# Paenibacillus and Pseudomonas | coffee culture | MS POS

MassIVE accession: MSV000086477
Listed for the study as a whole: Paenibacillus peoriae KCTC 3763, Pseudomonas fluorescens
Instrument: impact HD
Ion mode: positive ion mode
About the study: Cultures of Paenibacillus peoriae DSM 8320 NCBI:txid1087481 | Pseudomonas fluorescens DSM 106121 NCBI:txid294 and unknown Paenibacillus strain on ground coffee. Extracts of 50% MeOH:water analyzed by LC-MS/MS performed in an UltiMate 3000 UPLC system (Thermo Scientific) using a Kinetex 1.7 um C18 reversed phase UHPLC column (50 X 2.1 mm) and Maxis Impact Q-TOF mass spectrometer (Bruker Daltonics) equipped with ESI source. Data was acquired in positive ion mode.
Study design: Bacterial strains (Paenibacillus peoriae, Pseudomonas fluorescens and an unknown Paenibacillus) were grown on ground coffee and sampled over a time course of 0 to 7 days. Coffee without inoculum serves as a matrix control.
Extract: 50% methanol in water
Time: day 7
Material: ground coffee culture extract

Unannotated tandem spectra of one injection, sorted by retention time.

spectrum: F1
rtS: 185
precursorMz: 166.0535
m_z: [79.9997, 104.0058, 105.0134, 108.0015, 109.0095, 110.0147, 122.0194, 124.0356, 133.0138, 134.0187, 140.0352, 147.0315, 148.0401, 149.0440, 151.0287, 152.0605, 166.0537]
rel_int: [5, 8, 7, 4, 27, 4, 4, 19, 45, 4, 4, 4, 100, 7, 10, 4, 26]

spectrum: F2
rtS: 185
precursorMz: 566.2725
m_z: [86.0482, 110.0284, 111.0316, 120.0403, 136.0386, 137.0224, 150.0568, 152.0725, 155.0586, 156.0427, 157.0453, 159.0581, 160.0619, 163.0052, 181.1396, 187.0549, 195.0623, 197.0999, 211.1193, 225.1360, 226.0953, 244.1069, 279.1102, 296.1326, 324.1329, 325.1166, 342.1417, 520.2621, 521.2615, 548.2605, 563.2352, 563.2744, 563.3121, 564.2283, 564.3387, 566.2729]
rel_int: [9, 83, 5, 7, 4, 5, 4, 4, 32, 84, 6, 100, 10, 7, 11, 8, 7, 9, 4, 8, 5, 4, 5, 6, 9, 8, 10, 20, 4, 8, 12, 12, 10, 20, 15, 46]

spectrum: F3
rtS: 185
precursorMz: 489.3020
m_z: [70.0128, 80.9839, 84.0326, 86.0485, 98.0521, 110.0254, 120.0405, 136.0376, 137.0223, 141.0297, 152.0723, 153.0750, 156.0429, 163.0059, 164.0393, 166.0551, 178.0566, 180.0717, 181.0742, 183.1192, 189.0257, 195.0574, 197.1007, 209.1019, 211.1175, 227.1125, 233.1403, 242.1296, 258.0908, 265.0962, 344.2193, 390.2279, 472.1813, 486.2086, 487.1975, 489.3023]
rel_int: [10, 3, 4, 8, 4, 4, 5, 6, 5, 8, 52, 5, 4, 4, 3, 3, 4, 37, 5, 5, 4, 5, 4, 11, 5, 5, 3, 4, 3, 3, 5, 8, 3, 9, 13, 100]

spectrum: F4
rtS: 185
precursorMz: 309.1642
m_z: [80.9842, 95.9980, 114.0858, 120.0398, 134.0591, 137.0214, 144.0450, 149.0273, 150.0562, 151.0485, 160.0418, 173.0532, 178.0913, 186.0600, 187.0682, 202.0591, 214.0626, 216.0754, 226.0623, 227.0704, 228.0725, 229.0834, 240.0789, 242.0942, 248.0815, 250.0997, 252.0832, 253.0789, 267.1020, 268.0769, 280.0779, 294.0928, 295.1024, 307.1001, 307.1277, 307.1819]
rel_int: [20, 43, 24, 29, 21, 21, 37, 23, 22, 29, 22, 41, 29, 19, 20, 32, 33, 20, 31, 79, 19, 21, 27, 31, 22, 19, 21, 22, 24, 23, 23, 20, 100, 29, 48, 31]

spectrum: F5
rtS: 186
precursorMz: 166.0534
m_z: [94.0201, 104.0052, 105.0131, 108.0017, 109.0094, 110.0161, 120.0020, 120.0393, 122.0203, 123.0260, 124.0358, 125.0379, 133.0137, 134.0176, 140.0333, 147.0296, 148.0397, 149.0439, 151.0279, 164.0739, 166.0545]
rel_int: [3, 8, 9, 4, 30, 4, 3, 3, 6, 4, 20, 4, 50, 4, 5, 5, 100, 11, 10, 3, 23]

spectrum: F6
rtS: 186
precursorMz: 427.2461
m_z: [80.9839, 84.0312, 86.0482, 87.0519, 98.0514, 120.0394, 137.0230, 138.0538, 148.0401, 151.0440, 154.0875, 155.0472, 157.0994, 176.0408, 183.1201, 185.0985, 190.0578, 195.0586, 197.1003, 199.1533, 203.1124, 214.0466, 216.0974, 225.1005, 229.0774, 231.0901, 232.0771, 235.1206, 267.1285, 281.1300, 296.1082, 313.1376, 408.1351, 424.1730, 425.1705, 425.2010]
rel_int: [8, 6, 100, 7, 7, 9, 11, 6, 7, 8, 11, 8, 24, 6, 7, 24, 6, 16, 64, 9, 16, 6, 13, 7, 6, 6, 7, 9, 25, 10, 7, 20, 6, 10, 26, 31]

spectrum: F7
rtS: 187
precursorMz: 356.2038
m_z: [80.9845, 83.9954, 86.0486, 95.9992, 98.0510, 108.0011, 120.0399, 129.0272, 136.0382, 137.0219, 162.0562, 163.0902, 176.0389, 181.1414, 187.0489, 197.1009, 202.0599, 204.0770, 214.0613, 216.0768, 228.0786, 270.0905, 284.1084, 294.0994, 297.1096, 308.1157, 310.0895, 310.1299, 311.1266, 312.1034, 312.1410, 336.1143, 338.1257, 340.1392, 354.1241, 354.1564]
rel_int: [23, 12, 46, 12, 18, 13, 16, 13, 13, 17, 13, 15, 13, 13, 12, 22, 14, 17, 13, 13, 13, 12, 14, 18, 13, 14, 12, 19, 15, 20, 13, 13, 25, 20, 86, 100]

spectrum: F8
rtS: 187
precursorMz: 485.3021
m_z: [80.9842, 83.9959, 84.0320, 86.0485, 98.0513, 110.0275, 120.0399, 128.1040, 131.0794, 136.0387, 137.0217, 147.0067, 152.0726, 156.0442, 163.0056, 177.0236, 180.0710, 183.1193, 195.0601, 197.1017, 209.1024, 211.1172, 215.1183, 225.0963, 227.1155, 228.1463, 231.0876, 231.1253, 242.1271, 243.1117, 259.1230, 468.2009, 482.1854, 482.2175, 483.2092, 483.2452]
rel_int: [26, 23, 45, 94, 23, 38, 41, 49, 18, 32, 21, 24, 35, 18, 37, 31, 37, 33, 31, 21, 17, 19, 21, 18, 56, 23, 57, 21, 67, 28, 19, 20, 56, 74, 100, 76]

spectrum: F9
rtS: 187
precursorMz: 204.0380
m_z: [103.0098, 108.0014, 115.0132, 118.0243, 119.0302, 120.0393, 122.0191, 130.0263, 131.0336, 132.0441, 133.0137, 134.0204, 144.0426, 145.0318, 146.0254, 147.0322, 147.0564, 148.0401, 149.0437, 158.0266, 158.0622, 159.0339, 159.0561, 160.0411, 161.0505, 162.0326, 163.0334, 174.0574, 175.0317, 176.0391, 178.0552, 186.0257, 187.0546, 202.0597, 202.0957, 204.0382]
rel_int: [15, 12, 11, 64, 10, 10, 10, 33, 10, 11, 45, 16, 10, 12, 27, 18, 17, 89, 11, 75, 11, 16, 15, 19, 18, 11, 11, 10, 22, 42, 41, 11, 10, 17, 10, 100]

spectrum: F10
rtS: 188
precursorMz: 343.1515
m_z: [86.0474, 95.9985, 103.0108, 120.0399, 121.0460, 128.0114, 131.0115, 137.0211, 146.0238, 147.0275, 148.0431, 160.0430, 164.0377, 166.0535, 174.0260, 174.0605, 184.0667, 188.0415, 189.0775, 192.0361, 202.0607, 212.0777, 214.0605, 217.0625, 220.0701, 230.0947, 242.0946, 282.0942, 297.1111, 297.1427, 298.1300, 324.1104, 326.1228, 341.1384, 341.1735, 343.1529]
rel_int: [9, 77, 8, 65, 7, 13, 7, 7, 100, 11, 7, 7, 8, 21, 6, 8, 17, 8, 6, 11, 6, 7, 6, 7, 6, 6, 6, 8, 8, 8, 6, 8, 9, 20, 29, 61]

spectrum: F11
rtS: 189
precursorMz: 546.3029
m_z: [70.0127, 80.9854, 86.0485, 110.0281, 120.0406, 136.0380, 137.0219, 147.0070, 156.0428, 159.0574, 163.0062, 177.0234, 178.0692, 190.0560, 195.0578, 197.1027, 204.0753, 207.0857, 231.0882, 244.0742, 263.1169, 295.1469, 298.0885, 313.1635, 314.1265, 366.2305, 367.2334, 368.2468, 370.1169, 384.2419, 385.2449, 386.2570, 543.1887, 543.2406, 544.2136, 546.3028]
rel_int: [4, 4, 6, 8, 9, 5, 5, 7, 6, 4, 7, 5, 4, 5, 5, 4, 4, 5, 6, 5, 4, 5, 4, 17, 4, 25, 8, 8, 4, 33, 10, 5, 8, 13, 23, 100]

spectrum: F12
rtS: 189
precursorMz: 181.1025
m_z: [94.0189, 95.0142, 109.0330, 110.0405, 111.0495, 121.0354, 123.0171, 125.0312, 136.0614, 138.0414, 139.0488, 140.0533, 141.0208, 181.1023]
rel_int: [4, 11, 22, 5, 17, 3, 5, 6, 3, 100, 63, 5, 4, 14]
